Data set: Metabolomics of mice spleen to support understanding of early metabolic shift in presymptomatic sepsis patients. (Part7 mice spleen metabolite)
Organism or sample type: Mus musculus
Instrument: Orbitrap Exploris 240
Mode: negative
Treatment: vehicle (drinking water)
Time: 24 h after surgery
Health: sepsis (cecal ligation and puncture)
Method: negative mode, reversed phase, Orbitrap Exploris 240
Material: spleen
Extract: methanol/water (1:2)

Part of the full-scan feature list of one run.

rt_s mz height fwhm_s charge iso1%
93 189.088 1.8e6 2 - -
93 244.167 1.7e6 2 1 13
93 243.062 1.6e6 2 - -
93 203.067 1.4e6 3 - -
93 216.099 1.2e6 3 - -
93 159.077 1.2e6 3 1 7
93 199.072 1.1e6 2 - -
93 219.099 8.7e5 3 - -
93 146.939 8.0e5 6 - -
93 185.057 6.9e5 3 - -
93 233.078 6.6e5 3 - -
93 229.083 5.8e5 2 - -
94 226.996 1.2e7 3 1 7
94 305.013 7.1e6 4 1 8
94 173.009 5.9e6 3 1 6
94 112.986 5.6e6 5 1 3
94 191.020 1.5e6 3 1 6
94 129.019 1.3e6 3 1 5
94 111.009 9.9e5 3 - -
94 142.999 9.1e5 3 1 4
94 254.015 8.2e5 5 1 7
94 365.036 8.2e5 3 1 15
94 202.079 8.1e5 3 1 14
94 208.986 7.6e5 3 1 7
94 287.002 6.7e5 4 1 13
94 253.131 2.7e6 3 1 11
94 99.009 2.5e6 3 1 4
94 347.025 1.5e6 3 1 14
96 166.018 8.4e6 4 1 4
96 133.014 2.2e6 3 1 5
96 358.045 5.7e5 3 1 14
98 275.089 1.7e6 3 1 11
104 215.869 1.2e6 11 - -
104 125.873 1.1e6 10 1 2
105 225.897 1.7e6 10 1 3
105 217.866 7.9e5 11 1 3
106 235.926 1.8e6 12 - -
106 207.931 6.4e5 11 1 3
106 201.136 5.1e5 3 1 11
106 178.978 9.9e5 27 - -
